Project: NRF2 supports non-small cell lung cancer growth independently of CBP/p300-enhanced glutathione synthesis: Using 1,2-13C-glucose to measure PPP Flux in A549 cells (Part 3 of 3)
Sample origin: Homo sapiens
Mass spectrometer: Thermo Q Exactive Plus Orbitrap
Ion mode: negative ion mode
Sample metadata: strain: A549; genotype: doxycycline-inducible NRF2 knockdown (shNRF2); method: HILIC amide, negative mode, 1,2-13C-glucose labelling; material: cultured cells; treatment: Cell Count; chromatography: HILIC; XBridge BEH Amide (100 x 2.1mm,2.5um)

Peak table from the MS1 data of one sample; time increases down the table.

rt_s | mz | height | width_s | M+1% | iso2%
261 | 387.000 | 1.7e6 | 27 | - | -
261 | 692.073 | 8.8e5 | 4 | - | -
261 | 117.018 | 7.3e5 | 2 | - | -
261 | 117.258 | 5.9e5 | 17 | - | -
261 | 452.014 | 5.2e5 | 3 | - | -
262 | 879.044 | 1.0e6 | 10 | - | -
262 | 127.046 | 8.5e5 | 4 | - | -
262 | 799.048 | 4.6e5 | 2 | - | -
262 | 387.272 | 1.1e6 | 4 | - | -
262 | 79.450 | 1.0e6 | 3 | - | -
262 | 469.357 | 6.9e5 | 4 | - | -
262 | 390.034 | 9.7e5 | 9 | - | -
262 | 168.988 | 3.8e5 | 4 | - | -
262 | 61.338 | 8.2e5 | 4 | - | -
262 | 223.127 | 7.1e5 | 5 | - | -
262 | 142.022 | 6.0e5 | 3 | - | -
262 | 401.130 | 5.0e5 | 2 | - | -
262 | 551.450 | 3.9e5 | 3 | - | -
262 | 88.562 | 3.5e5 | 3 | - | -
263 | 662.062 | 2.7e6 | 2 | - | -
263 | 229.080 | 8.0e5 | 2 | - | -
263 | 580.059 | 4.4e6 | 2 | 21 | -
263 | 252.046 | 4.2e6 | 2 | - | -
263 | 744.066 | 1.6e6 | 2 | - | -
263 | 74.023 | 5.1e6 | 3 | 7 | -
263 | 730.050 | 1.6e6 | 3 | - | -
263 | 142.011 | 1.6e6 | 2 | - | -
263 | 341.109 | 1.3e6 | 2 | - | -
264 | 648.047 | 3.6e6 | 3 | 23 | -
264 | 238.031 | 3.3e6 | 2 | 13 | -
264 | 158.938 | 8.4e5 | 12 | - | -
264 | 300.992 | 1.1e6 | 2 | - | -
264 | 306.019 | 1.1e6 | 2 | - | -
264 | 812.053 | 6.4e5 | 2 | - | -
264 | 109.985 | 3.7e5 | 9 | - | -
264 | 403.041 | 1.7e6 | 2 | - | -
264 | 197.006 | 7.5e5 | 2 | - | -
264 | 115.002 | 6.6e5 | 2 | - | -
264 | 550.616 | 3.7e5 | 3 | - | -
264 | 485.044 | 1.3e6 | 3 | - | -
264 | 386.781 | 1.1e6 | 5 | - | -
264 | 222.912 | 7.8e5 | 6 | - | -
264 | 468.702 | 6.6e5 | 6 | - | -
264 | 784.030 | 4.7e5 | 2 | - | -
265 | 430.068 | 1.6e6 | 2 | - | -
265 | 512.071 | 1.4e6 | 2 | - | -
265 | 594.075 | 7.5e5 | 2 | - | -
265 | 102.055 | 2.0e6 | 3 | - | -
265 | 348.065 | 1.3e6 | 2 | - | -
265 | 304.851 | 1.3e6 | 6 | - | -
265 | 248.966 | 4.1e5 | 3 | - | -
265 | 184.058 | 3.1e6 | 2 | - | -
265 | 141.023 | 2.6e6 | 21 | - | -
265 | 141.028 | 9.9e5 | 6 | - | -
265 | 266.062 | 9.7e5 | 2 | - | -
265 | 442.002 | 5.6e5 | 2 | - | -
266 | 288.008 | 4.5e5 | 3 | - | -
266 | 70.450 | 4.1e5 | 2 | - | -
266 | 127.046 | 7.6e5 | 6 | - | -
266 | 61.338 | 6.9e5 | 2 | - | -
266 | 68.781 | 5.9e5 | 8 | - | -
266 | 444.985 | 4.4e5 | 4 | - | -
266 | 387.006 | 1.3e6 | 5 | - | -
266 | 82.002 | 8.5e5 | 6 | - | -
267 | 249.976 | 4.2e5 | 9 | - | -
267 | 114.935 | 4.1e5 | 3 | - | -
267 | 181.009 | 3.9e5 | 2 | - | -
267 | 305.196 | 1.3e6 | 5 | - | -
267 | 626.114 | 1.0e6 | 2 | - | -
267 | 246.042 | 7.9e5 | 2 | - | -
267 | 223.127 | 7.3e5 | 6 | - | -
267 | 144.023 | 4.5e5 | 6 | - | -
267 | 551.451 | 4.2e5 | 4 | - | -
267 | 380.105 | 4.2e6 | 2 | 17 | -
267 | 462.109 | 2.7e6 | 2 | 24 | -
267 | 79.450 | 1.1e6 | 4 | - | -
267 | 387.273 | 1.1e6 | 5 | - | -
267 | 61.338 | 7.8e5 | 6 | - | -
267 | 469.358 | 6.7e5 | 6 | - | -
267 | 708.119 | 6.7e5 | 2 | - | -
267 | 126.955 | 4.3e5 | 2 | - | -
267 | 544.112 | 1.8e6 | 2 | - | -
267 | 284.087 | 1.1e6 | 2 | - | -
267 | 155.031 | 6.3e5 | 5 | - | -
267 | 166.043 | 5.1e5 | 5 | - | -
267 | 636.043 | 4.9e5 | 2 | - | -
267 | 165.040 | 4.7e5 | 2 | - | -
268 | 637.080 | 1.0e6 | 2 | - | -
268 | 126.995 | 7.1e5 | 2 | - | -
268 | 309.068 | 4.1e6 | 2 | - | -
268 | 473.074 | 2.6e6 | 3 | - | -
268 | 127.050 | 1.1e6 | 2 | - | -
268 | 413.053 | 6.6e5 | 2 | - | -
268 | 448.093 | 4.2e5 | 2 | - | -
268 | 278.026 | 4.3e6 | 2 | 13 | 23
268 | 391.071 | 3.3e6 | 3 | 17 | -
268 | 555.077 | 1.9e6 | 3 | 18 | -
268 | 606.038 | 1.6e6 | 2 | - | -
268 | 196.022 | 1.1e6 | 2 | - | -
268 | 362.036 | 8.9e5 | 2 | - | -
268 | 688.042 | 8.0e5 | 2 | - | -
268 | 633.008 | 4.4e5 | 2 | - | -
269 | 360.029 | 2.7e6 | 2 | - | -
269 | 442.032 | 2.4e6 | 2 | - | -
269 | 524.035 | 1.9e6 | 2 | - | -
269 | 256.044 | 1.5e6 | 2 | - | -
269 | 264.010 | 7.3e5 | 2 | - | -
269 | 719.084 | 6.2e5 | 2 | - | -
269 | 346.013 | 4.7e5 | 2 | - | -
269 | 142.074 | 4.2e5 | 3 | - | -
269 | 444.038 | 4.9e5 | 1 | - | -
269 | 305.009 | 1.5e6 | 2 | - | -
269 | 310.072 | 5.3e5 | 2 | - | -
269 | 526.041 | 5.1e5 | 2 | - | -
269 | 95.981 | 4.7e5 | 8 | - | -
269 | 304.851 | 1.2e6 | 6 | - | -
269 | 386.780 | 9.6e5 | 5 | - | -
270 | 197.057 | 7.8e5 | 3 | - | -
270 | 179.055 | 5.4e5 | 2 | - | -
270 | 141.026 | 1.6e6 | 2 | - | -
270 | 142.022 | 4.9e5 | 3 | - | -
270 | 336.029 | 8.6e5 | 2 | - | -
270 | 222.912 | 6.9e5 | 7 | - | -
270 | 82.002 | 6.4e5 | 10 | - | -
270 | 567.006 | 6.1e5 | 4 | - | -
270 | 468.700 | 5.8e5 | 6 | - | -
270 | 196.993 | 3.4e5 | 3 | - | -
270 | 99.005 | 9.9e5 | 15 | - | -
270 | 172.957 | 4.3e5 | 3 | - | -
271 | 268.041 | 3.8e6 | 3 | 18 | -
271 | 172.022 | 1.8e6 | 3 | - | -
271 | 231.059 | 1.5e6 | 2 | - | -
271 | 141.028 | 8.9e5 | 6 | - | -
271 | 350.045 | 4.9e6 | 2 | - | -
271 | 258.071 | 2.4e6 | 2 | - | -
271 | 416.053 | 4.4e5 | 2 | - | -
271 | 114.935 | 3.4e5 | 2 | - | -
271 | 623.065 | 3.1e6 | 2 | - | -
271 | 113.034 | 2.9e6 | 3 | - | -
271 | 285.082 | 1.8e6 | 2 | - | -
271 | 705.069 | 1.6e6 | 2 | - | -
271 | 609.050 | 1.0e6 | 2 | - | -
271 | 399.037 | 9.6e5 | 2 | - | -
271 | 95.024 | 5.0e5 | 5 | - | -
272 | 541.062 | 5.1e6 | 2 | - | -
272 | 199.033 | 2.6e6 | 3 | - | -
272 | 114.018 | 1.5e6 | 3 | - | -
272 | 445.043 | 1.4e6 | 2 | - | -
272 | 363.040 | 1.3e6 | 2 | - | -
272 | 317.034 | 1.2e6 | 2 | - | -
272 | 691.052 | 5.8e5 | 2 | - | -
272 | 235.031 | 5.0e5 | 2 | - | -
272 | 470.050 | 4.2e5 | 4 | - | -
272 | 156.990 | 3.5e5 | 2 | - | -
272 | 281.037 | 9.9e5 | 3 | - | -
272 | 527.046 | 9.8e5 | 2 | - | -
272 | 223.008 | 9.6e5 | 11 | - | -
272 | 787.071 | 9.1e5 | 2 | - | -
272 | 481.041 | 7.3e5 | 2 | - | -
272 | 79.450 | 6.9e5 | 2 | - | -
272 | 223.128 | 5.7e5 | 6 | - | -
272 | 144.024 | 3.5e5 | 2 | - | -
272 | 649.010 | 3.4e5 | 2 | - | -
272 | 308.031 | 3.6e5 | 3 | - | -
273 | 305.196 | 1.0e6 | 4 | - | -
273 | 469.360 | 4.8e5 | 4 | - | -
273 | 706.070 | 4.8e5 | 3 | - | -
273 | 760.057 | 1.8e6 | 3 | 34 | -
273 | 305.042 | 1.4e6 | 2 | - | -
273 | 664.037 | 1.2e6 | 3 | - | -
273 | 387.274 | 9.4e5 | 5 | - | -
273 | 746.041 | 5.2e5 | 3 | - | -
273 | 127.004 | 4.6e5 | 1 | - | -
273 | 678.053 | 4.9e6 | 3 | 30 | 18
273 | 500.031 | 3.7e6 | 3 | 19 | 15
273 | 310.090 | 7.6e5 | 2 | - | -
273 | 297.280 | 3.4e5 | 2 | - | -
273 | 582.035 | 2.6e6 | 3 | 22 | -
273 | 492.065 | 1.8e6 | 3 | - | -
273 | 214.048 | 1.7e6 | 2 | - | -
273 | 701.089 | 1.2e6 | 2 | - | -
273 | 482.094 | 5.9e5 | 2 | - | -
273 | 66.229 | 5.5e5 | 2 | - | -
273 | 171.027 | 4.8e5 | 2 | - | -
273 | 455.031 | 4.1e5 | 3 | - | -
274 | 418.028 | 5.0e6 | 2 | 20 | 9
274 | 679.106 | 2.1e6 | 2 | 25 | -
274 | 272.089 | 1.3e6 | 2 | - | -
274 | 543.064 | 1.1e6 | 2 | - | -
274 | 657.125 | 6.5e5 | 2 | - | -
274 | 478.049 | 6.1e5 | 2 | - | -
274 | 336.047 | 3.6e5 | 2 | - | -
274 | 102.055 | 5.0e6 | 2 | - | -
274 | 519.076 | 4.2e6 | 2 | 20 | 27
274 | 104.034 | 1.2e6 | 1 | - | -
274 | 304.053 | 9.9e5 | 3 | - | -
274 | 499.100 | 8.2e5 | 2 | - | -
274 | 417.047 | 6.0e5 | 2 | - | -
274 | 320.025 | 5.9e5 | 2 | - | -
274 | 294.982 | 4.6e5 | 7 | - | -
